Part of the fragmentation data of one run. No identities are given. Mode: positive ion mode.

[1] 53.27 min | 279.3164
149.130:100 205.145:68 219.122:38 201.046:5 223.141:4 261.228:3 173.161:3 203.836:2 243.085:1

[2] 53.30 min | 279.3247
149.107:100 219.142:71 205.161:31 201.074:5 191.138:5 220.080:3 183.180:2 243.242:2 189.148:2 251.211:2 236.273:2 187.117:1 261.241:1

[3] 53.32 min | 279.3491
149.138:100 219.136:59 205.100:43 201.158:23 191.225:3 223.171:2

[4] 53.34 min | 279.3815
149.123:100 205.152:50 219.121:46 201.115:6 233.148:3 223.242:2 204.236:2 237.117:2 187.180:2 260.241:1 179.086:1 261.210:1 195.242:1 220.210:1 243.180:1

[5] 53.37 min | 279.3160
149.128:100 219.127:71 205.140:30 223.170:8 201.162:3 220.179:2 243.264:2 204.213:2 191.213:2 173.085:2 150.179:1

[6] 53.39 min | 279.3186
149.096:100 205.089:42 219.115:38 201.109:7 223.211:4 263.179:3 213.086:1

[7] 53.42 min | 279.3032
149.110:100 219.121:51 205.159:38 201.150:6 191.145:3 167.032:2 260.211:2 204.183:2 217.054:2

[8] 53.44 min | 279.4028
149.119:100 219.116:34 205.155:27 201.107:9 191.023:5 167.148:4 235.148:3 264.210:3 223.172:3 203.993:3 159.117:2

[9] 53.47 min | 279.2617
149.097:100 219.091:41 205.070:37 201.084:10 205.262:9 223.180:4 238.055:2 111.116:2 167.069:1

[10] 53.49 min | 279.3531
149.116:100 219.153:63 205.173:28 201.097:8 223.273:4 243.086:3 257.742:2 205.994:2 191.086:2

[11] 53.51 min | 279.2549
149.128:100 219.131:64 205.071:34 201.138:10 261.237:3 223.210:3 187.148:1

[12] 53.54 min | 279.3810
149.117:100 205.112:55 219.143:47 201.183:11 238.024:5 223.129:5 233.148:4 261.270:2 167.148:2

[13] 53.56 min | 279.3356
149.112:100 219.133:64 205.114:47 201.075:14 167.917:3 261.204:2 128.115:2 260.086:1

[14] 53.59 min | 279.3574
149.116:100 219.153:55 205.158:42 201.108:6 167.084:3 215.273:1

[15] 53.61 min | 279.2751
149.135:100 219.150:49 205.139:46 237.804:5 209.180:5 237.117:4 200.936:4 223.106:4 201.237:4 261.205:2 243.098:2 167.148:2

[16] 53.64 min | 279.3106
149.116:100 205.148:48 219.148:37 204.843:5 261.294:3 201.046:3 199.116:2 159.178:1

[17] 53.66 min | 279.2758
149.106:100 205.102:28 219.139:27 201.107:7 204.773:4 215.124:3 223.156:2 191.112:2 243.055:2 220.148:1

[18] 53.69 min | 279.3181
149.147:100 219.192:58 205.066:55 205.237:9 167.069:6 201.106:6 150.179:2 217.273:2 223.148:2 257.148:2 189.210:1

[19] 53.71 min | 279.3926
149.153:100 219.113:66 205.110:54 201.071:12 191.146:4 128.117:2 243.132:2 167.116:2 261.277:2 246.304:2 261.055:1

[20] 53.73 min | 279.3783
149.139:100 219.153:62 205.081:43 201.118:24 243.134:11 223.197:7 203.054:6 261.197:4 159.023:2 191.117:2 173.086:2 121.086:2

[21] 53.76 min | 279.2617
149.138:100 219.125:63 205.126:48 201.067:10 204.765:7 223.140:6 197.179:3 167.117:2 152.026:2 191.211:2 243.117:1

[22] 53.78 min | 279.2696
149.102:100 219.130:57 205.101:44 201.106:6 171.117:2 243.023:2 167.199:1 223.086:1

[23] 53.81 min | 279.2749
149.117:100 219.138:71 205.138:51 204.842:13 201.114:9 223.088:3 247.148:2 251.304:2

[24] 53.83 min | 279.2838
149.114:100 219.138:61 205.153:28 204.916:12 201.116:7 223.118:5 204.178:4 261.119:4 243.219:4 191.243:3 237.992:2

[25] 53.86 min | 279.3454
149.144:100 219.111:59 205.090:52 201.131:9 261.117:2 235.179:2 223.238:2 191.029:1

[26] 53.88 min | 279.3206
149.123:100 219.121:64 205.129:20 201.142:7 223.117:2 251.930:1 209.054:1

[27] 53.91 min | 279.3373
149.113:100 219.114:53 205.144:43 201.113:8 223.261:3 191.112:2 203.963:2

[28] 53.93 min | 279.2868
149.114:100 205.081:35 219.124:24 260.023:5 261.148:3 263.179:3 201.200:3 255.960:2 215.086:2 236.960:1 191.117:1

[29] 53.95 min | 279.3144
149.121:100 219.157:48 205.101:46 201.065:11 256.023:4 243.260:3 215.148:3 260.273:2 237.117:2 191.134:2 187.148:2 270.742:2 181.179:1

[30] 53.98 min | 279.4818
149.129:100 205.163:69 219.115:58 201.129:10 173.206:6 205.963:4 223.164:3 256.019:2 243.273:2 261.179:2 150.085:2 233.180:2 111.148:1

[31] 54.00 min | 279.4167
149.095:100 219.109:63 205.115:51 244.273:5 191.212:5 201.051:4 261.086:4 243.227:3 150.117:2 181.225:2 167.025:2 220.085:2 163.086:1

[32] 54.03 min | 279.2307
149.148:100 219.140:69 205.120:51 201.135:12 223.117:4 204.224:4 203.117:3 196.242:3 133.085:2 207.211:2 261.116:2

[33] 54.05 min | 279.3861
219.151:100 149.118:98 205.148:48 201.129:10 204.093:5 190.938:5 255.898:2 221.179:2 223.122:2 243.085:1 195.118:1 204.215:1 225.148:1 191.230:1

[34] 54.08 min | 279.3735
149.103:100 219.110:47 205.162:27 201.102:5 223.270:4 191.101:4 260.242:3 237.932:2 223.059:2 167.134:2 220.117:1

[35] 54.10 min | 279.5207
149.144:100 219.161:63 205.170:49 223.148:16 201.118:6 237.218:4 204.057:4 191.148:3 167.113:2 159.117:2 202.023:1

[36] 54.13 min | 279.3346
149.123:100 219.107:86 205.127:52 201.111:8 183.148:7 223.124:6 145.085:2 189.960:2 191.086:2

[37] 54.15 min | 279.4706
149.125:100 205.140:91 219.126:71 201.178:19 223.176:4 243.246:4 191.108:3 215.086:3 261.323:2 167.180:1 207.117:1

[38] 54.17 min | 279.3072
149.098:100 219.117:75 205.143:41 201.086:6 167.117:5 261.327:3 191.025:2 223.071:2 223.252:2 163.180:2 204.086:2 243.106:1 106.086:1

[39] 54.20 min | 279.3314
219.151:100 149.125:96 205.188:45 201.046:16 191.092:12 217.180:5 223.259:4 260.304:4 220.211:2

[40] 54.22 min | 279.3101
149.143:100 219.136:64 205.086:54 223.101:9 201.099:9 191.144:4 195.023:2 243.242:1 261.180:1

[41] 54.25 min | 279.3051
149.149:100 219.111:40 205.136:39 201.080:12 204.802:5 201.961:3 223.170:3 237.023:2 173.117:1 236.273:1

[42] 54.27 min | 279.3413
149.124:100 205.157:56 219.162:55 201.089:15 183.211:4 261.208:3 159.116:2 191.117:2 275.992:1 220.179:1 223.180:1

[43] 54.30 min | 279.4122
149.112:100 205.163:35 219.133:32 201.153:14 223.222:6 173.196:4 233.118:2 187.211:2 199.117:1 225.273:1 191.241:1 243.211:1

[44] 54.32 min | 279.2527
149.132:100 205.133:46 219.141:42 201.051:5 261.245:2 247.242:2 223.184:2

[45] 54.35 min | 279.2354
149.116:100 219.123:47 205.123:25 223.086:5 200.898:5 201.135:2 171.148:2 167.102:1

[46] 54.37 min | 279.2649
149.108:100 219.129:70 205.151:30 201.144:13 204.857:6 190.961:3 233.236:3 220.054:3 261.172:3 250.305:2 191.191:2 199.148:1 167.148:1 172.147:1

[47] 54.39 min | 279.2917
149.145:100 219.097:77 205.080:60 201.111:10 205.241:4 167.072:4 187.086:3 191.185:3 261.273:2 225.929:2 189.148:2

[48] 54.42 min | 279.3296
149.119:100 219.138:82 205.149:42 201.132:19 261.201:4 203.086:3 204.241:2 256.084:2 173.149:2 171.054:1 133.116:1

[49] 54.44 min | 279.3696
149.113:100 219.123:69 205.137:62 201.096:17 223.210:6 163.148:4 197.211:3 191.055:2 220.023:1

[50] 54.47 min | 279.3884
149.127:100 205.131:74 219.124:71 201.121:12 167.101:4 145.180:3 217.211:2 171.148:2 224.742:1 206.117:1

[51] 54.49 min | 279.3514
149.132:100 219.119:44 205.090:35 201.114:10 191.058:3 261.229:3 277.805:2 238.135:2 219.867:1 204.200:1 243.246:1 187.211:1

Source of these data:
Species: Chlosyne lacinia
Preparation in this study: Freeze-dried samples extracted with MeOH:H2O 7:3 with hydrocortisone internal standard; C18 column, water/acetonitrile with 0.1% formic acid gradient; Bruker amaZon SL ion trap, positive mode.
Method: positive mode, ion trap
Extract: methanol:water 7:3
Title: C.lacinia e T. diversifolia
